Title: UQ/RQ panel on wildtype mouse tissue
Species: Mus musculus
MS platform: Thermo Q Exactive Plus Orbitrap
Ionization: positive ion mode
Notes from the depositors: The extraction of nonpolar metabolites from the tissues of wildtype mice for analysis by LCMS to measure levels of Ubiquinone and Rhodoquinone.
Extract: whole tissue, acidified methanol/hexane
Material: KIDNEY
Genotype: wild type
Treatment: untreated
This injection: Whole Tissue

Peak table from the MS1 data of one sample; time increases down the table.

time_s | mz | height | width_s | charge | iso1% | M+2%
507 | 702.413 | 1.6e4 | 6 | - | - | -
507 | 907.847 | 1.5e4 | 13 | - | - | -
508 | 751.524 | 2.0e4 | 1 | - | - | -
508 | 753.516 | 1.7e4 | 1 | - | - | -
508 | 750.523 | 2.5e4 | 37 | - | - | -
508 | 898.746 | 5.2e4 | 46 | - | - | -
508 | 910.676 | 4.3e4 | 2 | - | - | -
508 | 865.674 | 3.7e4 | 65 | - | - | -
508 | 939.728 | 3.6e4 | 14 | - | - | -
508 | 945.729 | 2.8e4 | 12 | - | - | -
508 | 841.680 | 2.5e4 | 16 | 1 | 53 | -
508 | 886.705 | 2.4e4 | 8 | - | - | -
508 | 942.714 | 2.4e4 | 6 | - | - | -
508 | 927.729 | 2.3e4 | 2 | - | - | -
508 | 905.636 | 2.2e4 | 3 | - | - | -
508 | 916.687 | 2.0e4 | 9 | - | - | -
508 | 632.648 | 1.9e4 | 12 | - | - | -
508 | 953.730 | 1.7e4 | 5 | - | - | -
508 | 777.579 | 1.6e4 | 3 | - | - | -
508 | 857.659 | 1.6e4 | 5 | - | - | -
509 | 767.530 | 1.9e4 | 33 | - | - | -
509 | 813.614 | 1.5e4 | 2 | - | - | -
509 | 883.671 | 3.5e4 | 3 | - | - | -
509 | 936.709 | 3.1e4 | 9 | - | - | -
509 | 686.437 | 3.0e4 | 22 | - | - | -
509 | 889.666 | 2.3e4 | 16 | - | - | -
509 | 732.555 | 2.0e4 | 6 | - | - | -
509 | 915.690 | 3.6e4 | 23 | - | - | -
509 | 881.636 | 2.8e4 | 7 | - | - | -
509 | 630.621 | 2.5e4 | 13 | - | - | -
509 | 729.409 | 2.2e4 | 7 | - | - | -
509 | 730.566 | 2.1e4 | 14 | - | - | -
509 | 835.575 | 2.0e4 | 9 | - | - | -
509 | 702.525 | 1.9e4 | 2 | - | - | -
509 | 839.635 | 1.6e4 | 3 | - | - | -
509 | 643.528 | 1.6e4 | 1 | - | - | -
509 | 661.504 | 2.1e4 | 26 | 2 | 53 | -
509 | 905.647 | 1.5e4 | 2 | - | - | -
509 | 914.732 | 2.3e4 | 10 | - | - | -
509 | 884.645 | 1.6e4 | 2 | - | - | -
509 | 631.554 | 3.0e4 | 38 | - | - | -
509 | 886.712 | 2.5e4 | 1 | - | - | -
509 | 669.429 | 1.6e4 | 3 | - | - | -
509 | 938.725 | 2.7e4 | 21 | - | - | -
509 | 931.676 | 2.4e4 | 3 | - | - | -
509 | 934.880 | 2.4e4 | 18 | - | - | -
509 | 934.697 | 2.1e4 | 2 | - | - | -
509 | 751.530 | 2.1e4 | 16 | - | - | -
509 | 753.513 | 1.8e4 | 1 | - | - | -
509 | 887.696 | 1.8e4 | 3 | - | - | -
509 | 601.465 | 1.7e4 | 5 | - | - | -
509 | 906.676 | 1.7e4 | 4 | - | - | -
509 | 689.537 | 1.5e4 | 1 | - | - | -
509 | 927.759 | 1.5e4 | 1 | - | - | -
510 | 660.494 | 2.2e4 | 15 | - | - | -
510 | 879.607 | 2.1e4 | 1 | - | - | -
510 | 787.599 | 1.6e4 | 10 | - | - | -
510 | 880.632 | 1.8e4 | 3 | - | - | -
510 | 811.567 | 1.8e4 | 2 | - | - | -
510 | 944.713 | 1.9e4 | 14 | - | - | -
510 | 748.555 | 1.7e4 | 3 | - | - | -
511 | 788.621 | 1.9e4 | 5 | - | - | -
511 | 753.519 | 1.6e4 | 1 | - | - | -
511 | 883.674 | 2.7e4 | 2 | - | - | -
511 | 934.693 | 1.7e4 | 1 | - | - | -
511 | 870.713 | 2.9e4 | 3 | - | - | -
511 | 727.458 | 1.8e4 | 12 | - | - | -
511 | 690.525 | 1.8e4 | 14 | - | - | -
511 | 927.723 | 1.6e4 | 3 | - | - | -
511 | 887.709 | 1.6e4 | 1 | - | - | -
511 | 793.585 | 1.6e4 | 2 | - | - | -
511 | 605.422 | 1.6e4 | 3 | - | - | -
512 | 673.530 | 1.7e4 | 9 | - | - | -
512 | 886.698 | 1.6e4 | 1 | - | - | -
513 | 610.615 | 4.6e4 | 72 | - | - | -
513 | 915.699 | 2.9e4 | 2 | - | - | -
513 | 874.804 | 1.6e4 | 1 | - | - | -
513 | 793.588 | 1.6e4 | 1 | - | - | -
514 | 632.649 | 1.6e4 | 2 | - | - | -
514 | 744.578 | 1.6e4 | 16 | - | - | -
514 | 908.682 | 2.8e4 | 7 | - | - | -
514 | 648.475 | 1.7e4 | 20 | - | - | -
514 | 969.726 | 1.7e4 | 10 | - | - | -
514 | 693.473 | 1.7e4 | 6 | - | - | -
514 | 835.585 | 1.7e4 | 4 | - | - | -
514 | 777.578 | 1.6e4 | 24 | - | - | -
514 | 900.776 | 1.6e4 | 4 | - | - | -
514 | 934.696 | 2.3e4 | 3 | - | - | -
514 | 926.770 | 1.7e4 | 2 | - | - | -
514 | 944.724 | 1.7e4 | 1 | - | - | -
514 | 649.445 | 2.0e4 | 14 | - | - | -
514 | 872.746 | 1.9e4 | 4 | - | - | -
514 | 861.597 | 1.7e4 | 9 | - | - | -
514 | 874.782 | 1.5e4 | 1 | - | - | -
514 | 776.576 | 1.8e4 | 28 | - | - | -
514 | 753.522 | 1.8e4 | 2 | - | - | -
515 | 731.483 | 1.8e4 | 7 | - | - | -
515 | 906.868 | 2.2e4 | 4 | - | - | -
515 | 730.566 | 2.0e4 | 11 | - | - | -
515 | 792.578 | 1.8e4 | 1 | - | - | -
515 | 731.477 | 1.8e4 | 1 | - | - | -
515 | 748.550 | 1.7e4 | 4 | - | - | -
515 | 601.466 | 1.7e4 | 6 | - | - | -
516 | 927.720 | 1.8e4 | 7 | - | - | -
516 | 729.418 | 1.7e4 | 1 | 1 | 53 | -
516 | 775.577 | 1.6e4 | 7 | - | - | -
516 | 753.516 | 1.9e4 | 5 | - | - | -
516 | 792.593 | 1.6e4 | 1 | - | - | -
516 | 751.527 | 2.0e4 | 5 | - | - | -
516 | 832.631 | 1.6e4 | 9 | - | - | -
516 | 617.470 | 1.5e4 | 5 | - | - | -
517 | 914.741 | 1.6e4 | 2 | - | - | -
517 | 855.623 | 1.6e4 | 1 | - | - | -
517 | 887.706 | 1.5e4 | 3 | - | - | -
517 | 632.649 | 1.6e4 | 2 | - | - | -
517 | 811.580 | 1.5e4 | 3 | - | - | -
517 | 934.702 | 2.1e4 | 1 | - | - | -
517 | 916.677 | 2.0e4 | 2 | - | - | -
517 | 914.731 | 1.7e4 | 1 | - | - | -
517 | 642.373 | 1.6e4 | 7 | - | - | -
517 | 605.420 | 1.5e4 | 4 | - | - | -
518 | 731.482 | 2.1e4 | 8 | - | - | -
518 | 939.742 | 3.0e4 | 11 | - | - | -
518 | 788.618 | 2.1e4 | 7 | - | - | -
518 | 649.443 | 1.8e4 | 13 | - | - | -
518 | 786.601 | 1.7e4 | 7 | - | - | -
518 | 872.762 | 1.6e4 | 2 | - | - | -
518 | 942.710 | 2.0e4 | 4 | - | - | -
518 | 839.643 | 1.7e4 | 5 | - | - | -
518 | 605.526 | 1.7e4 | 1 | - | - | -
518 | 629.502 | 1.7e4 | 23 | - | - | -
518 | 689.528 | 1.7e4 | 8 | - | - | -
518 | 906.844 | 1.5e4 | 5 | - | - | -
518 | 934.703 | 2.1e4 | 1 | - | - | -
519 | 916.684 | 2.1e4 | 3 | - | - | -
519 | 941.707 | 3.2e4 | 8 | - | - | -
519 | 841.677 | 2.5e4 | 6 | - | - | -
519 | 788.895 | 2.3e4 | 55 | - | - | -
519 | 889.664 | 2.1e4 | 10 | - | - | -
519 | 732.558 | 1.9e4 | 8 | - | - | -
519 | 632.649 | 1.9e4 | 2 | - | - | -
519 | 835.573 | 1.8e4 | 3 | - | - | -
519 | 787.589 | 1.7e4 | 2 | - | - | -
519 | 903.736 | 1.6e4 | 1 | - | - | -
519 | 934.719 | 2.0e4 | 3 | - | - | -
519 | 872.748 | 1.6e4 | 1 | - | - | -
520 | 746.555 | 1.6e4 | 5 | - | - | -
520 | 842.675 | 1.5e4 | 12 | - | - | -
520 | 760.584 | 2.0e4 | 28 | - | - | -
520 | 905.631 | 1.8e4 | 1 | - | - | -
520 | 693.482 | 1.7e4 | 4 | - | - | -
520 | 639.617 | 1.7e4 | 11 | - | - | -
520 | 813.609 | 1.6e4 | 1 | - | - | -
520 | 840.649 | 1.5e4 | 2 | - | - | -
520 | 792.592 | 1.7e4 | 5 | - | - | -
520 | 882.657 | 1.7e4 | 5 | - | - | -
520 | 793.593 | 1.7e4 | 2 | - | - | -
520 | 788.626 | 1.7e4 | 2 | - | - | -
520 | 899.759 | 2.1e4 | 3 | - | - | -
520 | 872.769 | 1.5e4 | 1 | - | - | -
521 | 881.639 | 2.4e4 | 6 | - | - | -
521 | 669.625 | 2.5e4 | 52 | - | - | -
521 | 791.546 | 1.6e4 | 7 | - | - | -
521 | 753.507 | 1.6e4 | 3 | - | - | -
521 | 729.421 | 1.7e4 | 1 | - | - | -
521 | 643.519 | 1.6e4 | 11 | - | - | -
522 | 796.527 | 1.8e4 | 15 | - | - | -
522 | 775.577 | 1.5e4 | 2 | - | - | -
522 | 872.745 | 1.6e4 | 1 | - | - | -
522 | 786.613 | 1.7e4 | 2 | - | - | -
522 | 916.677 | 1.8e4 | 1 | - | - | -
523 | 942.699 | 1.5e4 | 1 | - | - | -
523 | 751.530 | 2.2e4 | 5 | - | - | -
523 | 658.511 | 2.7e4 | 62 | - | - | -
523 | 940.766 | 1.8e4 | 1 | - | - | -
523 | 934.719 | 1.7e4 | 2 | - | - | -
523 | 689.524 | 1.7e4 | 2 | - | - | -
523 | 951.698 | 1.7e4 | 5 | - | - | -
523 | 811.576 | 1.6e4 | 3 | - | - | -
523 | 905.643 | 1.6e4 | 2 | - | - | -
523 | 732.556 | 2.0e4 | 11 | - | - | -
523 | 787.593 | 1.6e4 | 4 | - | - | -
524 | 601.463 | 1.6e4 | 5 | - | - | -
524 | 624.604 | 1.6e4 | 6 | - | - | -
524 | 693.480 | 1.7e4 | 3 | - | - | -
524 | 793.583 | 1.5e4 | 1 | - | - | -
525 | 913.718 | 4.7e4 | 31 | - | - | -
525 | 870.714 | 4.5e4 | 44 | - | - | -
525 | 885.693 | 4.5e4 | 29 | 1 | 50 | -
525 | 943.716 | 4.3e4 | 3 | 1 | 54 | -
525 | 933.695 | 4.1e4 | 41 | 1 | 70 | -
525 | 871.723 | 4.0e4 | 23 | - | - | -
525 | 915.689 | 3.9e4 | 4 | 1 | 64 | -
525 | 925.756 | 3.7e4 | 13 | - | - | -
525 | 939.740 | 3.6e4 | 1 | 1 | 59 | -
525 | 899.747 | 3.3e4 | 3 | - | - | -
525 | 945.727 | 2.9e4 | 9 | - | - | -
525 | 881.639 | 2.7e4 | 3 | - | - | -
525 | 841.672 | 2.6e4 | 6 | - | - | -
525 | 889.665 | 2.6e4 | 6 | 1 | 48 | -
